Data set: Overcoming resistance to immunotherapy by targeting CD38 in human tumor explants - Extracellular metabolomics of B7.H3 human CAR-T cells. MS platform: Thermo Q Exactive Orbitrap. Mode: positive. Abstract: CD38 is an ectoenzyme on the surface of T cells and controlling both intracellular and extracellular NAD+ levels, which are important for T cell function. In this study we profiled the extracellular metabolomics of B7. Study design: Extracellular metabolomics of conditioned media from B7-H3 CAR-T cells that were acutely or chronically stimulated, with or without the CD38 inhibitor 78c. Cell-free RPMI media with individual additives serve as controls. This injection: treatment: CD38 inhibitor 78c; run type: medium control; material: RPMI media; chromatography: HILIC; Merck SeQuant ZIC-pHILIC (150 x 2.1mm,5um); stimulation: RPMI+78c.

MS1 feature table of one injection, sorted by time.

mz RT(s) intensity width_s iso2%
247.119 133 2.7e6 13 -
151.087 133 2.3e6 10 -
274.107 133 2.3e6 5 -
174.149 133 2.1e6 10 -
325.103 133 2.0e6 9 -
225.087 133 2.0e6 14 -
231.113 133 1.8e6 12 -
279.098 133 1.4e6 20 -
566.136 133 1.4e6 6 -
288.217 133 1.3e6 5 -
265.130 133 1.3e6 10 -
262.151 133 9.9e5 9 -
261.131 133 9.4e5 6 -
284.133 133 9.0e5 6 -
222.113 133 8.8e5 10 -
476.093 133 8.4e5 8 -
390.089 133 7.4e5 5 -
135.081 133 7.4e5 8 -
405.141 133 7.0e5 7 -
275.139 133 6.8e5 13 -
221.092 133 6.6e5 13 -
300.217 133 6.5e5 6 -
341.171 133 6.5e5 13 -
165.102 133 6.1e5 13 -
291.134 133 6.1e5 17 -
321.131 133 5.5e5 9 -
140.107 133 5.2e5 15 -
301.118 133 5.1e5 6 -
249.087 133 4.7e5 13 -
235.133 133 4.7e5 5 -
152.107 133 4.7e5 18 -
276.098 133 4.7e5 15 -
271.165 133 4.6e5 13 -
198.149 133 4.6e5 7 -
324.119 133 4.6e5 6 -
200.128 133 4.4e5 8 -
145.072 133 3.8e5 6 -
236.167 133 3.8e5 8 -
154.123 133 3.8e5 13 -
223.140 133 3.7e5 8 -
255.159 133 3.5e5 8 -
253.155 133 3.5e5 6 -
396.154 133 3.4e5 12 -
347.104 134 8.9e5 28 -
200.146 134 8.9e5 10 -
165.066 134 7.7e5 13 -
162.076 134 6.7e5 15 -
261.122 134 5.8e5 31 -
128.107 134 5.4e5 89 -
631.243 134 4.6e5 6 -
234.097 134 4.6e5 10 -
310.213 134 3.9e5 10 -
125.108 134 3.8e5 31 -
103.087 135 2.3e6 10 -
358.207 135 1.5e6 12 -
215.085 135 9.6e5 13 -
274.201 135 8.5e5 8 -
194.118 135 6.6e5 57 -
180.066 135 6.4e5 18 -
123.040 135 6.1e5 49 -
174.113 135 5.5e5 42 -
142.123 135 4.5e5 51 -
291.640 135 3.4e5 7 -
294.109 136 5.3e5 16 -
178.098 137 1.1e6 13 -
166.050 137 1.0e6 16 -
206.045 137 8.0e5 15 -
194.085 137 7.6e5 12 -
153.102 137 5.2e5 21 -
187.144 137 4.2e5 18 -
159.092 138 1.2e6 13 -
269.113 138 7.9e5 18 -
133.076 138 6.2e5 23 -
196.080 138 4.8e5 21 -
140.034 138 4.1e5 9 -
183.113 139 2.0e6 15 -
274.092 139 1.2e6 15 -
200.056 139 9.1e5 12 -
233.103 139 6.6e5 14 -
175.119 139 6.1e5 51 -
186.113 139 5.7e5 38 -
220.108 139 5.2e5 24 -
179.082 139 5.0e5 44 -
146.060 139 3.9e5 22 -
240.064 139 3.5e5 18 -
283.030 141 1.1e6 24 -
270.109 141 8.6e5 16 -
139.123 141 6.5e5 16 -
257.150 141 3.5e5 56 -
181.097 142 1.7e6 14 -
169.061 142 1.3e6 13 -
206.093 143 2.8e6 17 -
132.102 143 2.2e6 43 -
193.098 143 1.6e6 22 -
217.105 143 1.5e6 16 -
156.066 143 1.4e6 13 -
234.079 143 1.1e6 29 -
144.048 143 1.0e6 12 -
241.082 143 9.9e5 27 -
258.080 143 5.4e5 37 -
172.116 143 5.1e5 93 -
274.129 143 4.8e5 16 -
167.073 143 4.5e5 22 -
167.088 143 4.2e5 16 -
138.079 144 8.4e5 14 -
168.078 144 4.6e5 8 -
101.071 145 3.5e6 5 -
140.082 145 3.2e6 5 -
137.082 145 3.0e6 7 -
97.076 145 2.5e6 5 -
110.071 145 2.1e6 8 -
156.077 145 1.8e6 26 -
139.087 145 1.5e6 19 -
208.108 145 1.3e6 25 -
128.082 145 1.3e6 8 -
142.061 145 1.3e6 10 -
170.093 145 1.2e6 5 -
167.092 145 1.1e6 5 -
158.093 145 1.1e6 59 -
194.103 145 9.1e5 9 -
214.108 145 7.2e5 21 -
168.113 145 7.1e5 15 -
177.113 145 6.4e5 22 -
130.098 145 5.8e5 9 -
173.129 145 5.4e5 21 -
241.119 145 4.2e5 41 -
198.088 145 3.9e5 9 -
219.124 145 3.7e5 20 -
267.145 146 3.2e6 21 -
121.076 146 1.8e6 15 -
199.072 146 8.1e5 22 -
85.040 146 6.8e5 15 -
203.103 146 6.6e5 17 -
154.050 146 6.5e5 19 -
120.068 146 4.8e5 17 -
171.065 146 3.7e5 14 -
142.050 146 3.4e5 10 -
160.076 148 1.8e6 12 -
168.079 148 6.6e5 8 -
201.076 148 6.2e5 14 -
211.046 148 5.1e5 23 -
238.119 149 5.4e5 34 -
267.098 149 5.0e5 31 -
123.092 149 4.6e5 15 -
127.039 150 3.3e6 9 -
85.076 150 2.0e6 3 -
136.063 150 1.1e6 14 -
109.076 150 6.7e5 17 -
271.056 150 5.7e5 15 -
167.076 150 5.5e5 10 -
277.082 150 5.0e5 20 -
198.053 151 3.1e6 12 -
264.108 151 1.1e6 21 -
384.129 151 9.6e5 25 -
236.103 151 7.7e5 25 -
295.093 151 7.4e5 19 -
247.108 151 6.5e5 20 -
220.082 151 6.2e5 12 -
317.075 151 5.5e5 17 -
196.097 151 4.8e5 27 -
268.149 151 4.5e5 20 -
300.108 151 3.7e5 20 -
222.053 152 3.0e6 10 -
228.087 152 1.1e6 29 -
208.097 152 7.2e5 34 -
168.138 152 5.4e5 96 -
304.139 152 4.7e5 22 -
285.108 153 5.1e5 23 -
101.071 154 2.4e6 5 -
137.082 154 2.1e6 6 -
97.076 154 1.8e6 5 -
138.066 154 1.7e6 12 -
125.082 154 1.4e6 6 -
163.098 154 8.7e5 8 -
87.055 154 5.6e5 6 -
205.109 154 5.3e5 13 -
173.137 154 5.3e5 28 -
218.139 154 4.0e5 36 -
260.186 156 1.1e6 31 -
130.086 156 1.1e6 19 -
138.092 156 9.4e5 14 -
156.139 156 8.2e5 21 -
227.139 156 7.9e5 39 -
175.087 156 6.3e5 17 -
169.076 156 5.9e5 15 -
112.112 156 5.1e5 71 -
157.072 156 4.8e5 17 -
184.097 156 4.7e5 32 -
156.102 156 4.6e5 50 -
243.106 156 4.3e5 17 -
197.092 157 2.1e6 38 -
127.050 157 1.8e6 13 -
182.081 157 8.3e5 14 -
182.045 157 6.6e5 26 -
188.128 157 5.9e5 41 -
218.103 157 5.2e5 28 -
243.088 157 5.0e5 17 -
271.043 157 4.5e5 12 -
233.096 157 3.7e5 31 -
116.017 159 1.1e6 10 -
147.055 159 7.6e5 13 -
133.086 159 5.9e5 13 -
113.035 159 4.7e5 13 -
168.123 160 3.3e6 14 -
202.108 160 2.5e6 28 -
100.076 160 1.7e6 28 -
89.060 160 1.2e6 15 -
85.076 160 1.0e6 5 -
269.139 160 5.4e5 38 -
230.066 160 4.8e5 10 -
173.079 161 1.4e6 15 -
76.039 161 1.1e6 27 -
256.082 161 9.4e5 17 -
110.060 161 5.1e5 20 -
251.103 163 1.1e6 26 -
109.101 163 5.2e5 96 -
238.045 163 3.6e5 21 -
153.066 164 1.1e6 29 -
323.106 164 8.6e5 28 -
167.094 164 4.9e5 6 -
210.076 164 4.6e5 27 -
211.108 165 3.0e6 19 -
73.076 165 2.0e6 9 -
137.082 165 2.0e6 5 -
145.097 165 8.8e5 7 -
193.109 165 8.3e5 13 -
146.045 165 8.2e5 10 -
179.093 165 8.0e5 9 -
131.082 165 6.7e5 13 -
115.087 165 6.1e5 10 -
269.092 165 4.5e5 23 -
142.098 165 4.1e5 19 -
139.050 166 6.7e5 23 -
228.048 166 6.1e5 21 -
198.076 166 5.5e5 29 -
206.139 166 4.9e5 15 -
214.071 167 2.7e6 15 -
266.114 167 1.1e6 27 -
283.093 167 4.4e5 20 -
215.103 168 3.3e6 19 -
181.109 170 1.8e6 14 -
152.082 170 1.2e6 24 -
149.082 170 8.1e5 5 -
169.109 170 6.3e5 10 -
150.103 170 5.8e5 9 -
170.045 171 2.7e6 21 -
188.056 171 1.9e6 16 -
206.066 171 1.2e6 12 -
162.103 171 1.0e6 17 -
161.071 171 1.0e6 14 -
187.060 171 1.0e6 22 -
537.152 171 7.4e5 46 -
289.118 171 5.8e5 24 -
262.092 171 4.5e5 12 -
110.024 171 3.8e5 22 -
262.129 171 3.8e5 32 -
202.180 172 3.2e6 21 -
138.055 172 1.9e6 20 -
288.087 172 1.5e6 16 -
225.087 172 1.5e6 22 -
273.108 172 6.8e5 17 -
280.102 172 5.4e5 29 -
102.091 172 3.9e5 20 -
235.108 172 3.9e5 15 -
107.061 173 7.1e5 39 -
277.064 173 3.5e5 32 -
195.077 174 2.6e6 15 -
118.065 174 1.3e6 27 -
166.105 174 8.7e5 15 -
110.071 175 2.9e6 13 -
157.061 175 2.6e6 15 -
158.118 175 2.2e6 15 -
182.093 175 1.6e6 23 -
120.066 175 9.8e5 6 -
157.170 175 8.9e5 45 -
127.055 175 8.8e5 9 -
244.082 175 6.5e5 20 -
279.091 175 5.9e5 13 -
143.045 175 5.2e5 10 -
118.050 175 3.8e5 10 -
74.060 177 2.0e6 13 -
226.108 177 1.7e6 30 -
242.223 177 7.0e5 64 -
203.184 177 4.5e5 24 -
264.134 177 4.2e5 20 -
224.030 177 3.7e5 17 -
202.144 177 3.6e5 30 -
146.060 178 2.8e6 12 -
101.071 178 1.5e6 8 -
268.129 178 1.1e6 50 -
126.103 178 7.1e5 19 -
144.077 178 5.5e5 14 -
153.114 178 4.7e5 5 -
84.064 178 3.7e5 24 -
98.071 179 2.0e6 8 -
137.082 179 1.2e6 9 -
235.119 179 6.0e5 28 -
272.186 179 4.1e5 18 -
159.077 179 3.9e5 14 -
244.118 179 3.7e5 20 -
73.076 180 2.4e6 5 -
105.034 180 1.7e6 23 -
314.181 180 1.3e6 37 -
201.124 180 1.1e6 29 -
237.135 180 6.6e5 21 -
120.048 180 5.6e5 8 -
297.155 180 5.1e5 37 -
180.077 180 4.4e5 18 -
252.108 180 3.9e5 28 -
227.066 181 2.0e6 24 -
152.048 181 6.5e5 145 -
157.035 181 4.0e5 7 -
162.055 181 3.5e5 13 -
164.082 182 1.6e6 23 -
229.272 182 1.0e6 29 -
169.061 182 9.6e5 12 -
268.108 182 6.8e5 22 -
79.042 182 6.2e5 7 -
203.082 182 5.5e5 25 -
295.140 182 4.9e5 65 -
435.152 182 4.7e5 17 -
438.206 182 3.9e5 24 -
108.068 182 3.5e5 20 -
119.061 183 2.7e6 14 -
174.055 183 2.2e6 16 -
180.066 183 2.1e6 23 -
201.087 183 2.0e6 22 -
123.020 183 1.8e6 7 -
123.091 183 1.6e6 10 -
123.046 183 9.2e5 7 -
123.069 183 7.5e5 6 -
80.050 183 7.2e5 13 -
191.053 183 6.5e5 14 -
243.088 183 4.3e5 15 -
181.061 183 3.7e5 23 -
123.049 185 1.8e6 8 -
73.076 185 1.3e6 5 -
228.098 185 7.8e5 18 -
244.095 185 6.4e5 16 -
155.093 185 3.9e5 12 -
167.118 185 3.5e5 21 -
141.102 186 1.3e6 15 -
188.080 186 6.7e5 25 -
213.124 186 4.6e5 57 -
115.050 186 3.5e5 9 -
168.090 187 7.0e5 15 -
150.058 187 6.8e5 14 -
123.071 187 4.1e5 13 -
288.108 187 3.9e5 15 -
166.087 187 3.8e5 29 -
235.081 187 3.6e5 15 -
97.040 188 1.9e6 9 -
211.072 188 8.9e5 21 -
199.108 188 7.6e5 38 -
139.098 188 7.1e5 21 -
282.120 188 6.4e5 17 -
166.104 188 5.1e5 12 -
179.074 188 4.0e5 14 -
185.071 188 3.6e5 9 -
160.061 189 2.0e6 23 -
247.108 189 1.1e6 15 -
208.108 189 9.2e5 23 -
205.097 189 8.3e5 15 -
200.201 189 7.4e5 165 -
176.118 189 6.9e5 16 -
130.050 189 5.1e5 51 -
276.144 189 4.9e5 27 -
285.087 189 3.8e5 28 -
220.108 190 1.6e6 18 -
160.087 190 6.7e5 12 -
172.097 190 6.1e5 35 -
162.059 190 5.0e5 15 -
209.092 190 3.7e5 35 -
168.066 192 2.1e6 14 -
144.982 192 1.6e6 37 -
264.108 192 1.6e6 16 -
246.097 192 1.5e6 17 -
234.097 192 1.3e6 24 -
330.166 192 1.1e6 22 -
279.098 192 1.0e6 20 -
248.113 192 9.4e5 21 -
290.069 192 8.5e5 16 -
528.202 192 7.5e5 28 -
218.066 192 7.5e5 12 -
322.140 192 7.2e5 18 -
166.105 192 5.9e5 12 -
166.090 192 5.8e5 14 -
218.083 192 5.6e5 12 -
319.129 192 5.4e5 17 -
132.066 192 5.4e5 21 -
261.022 192 3.8e5 14 -
377.046 192 3.6e5 12 -
98.071 193 2.0e6 6 -
73.076 193 1.8e6 5 -
97.076 193 1.4e6 14 -
399.028 193 1.4e6 14 -
253.082 193 1.2e6 12 -
238.108 193 8.8e5 18 -
235.060 193 7.8e5 12 -
296.060 193 6.6e5 10 -
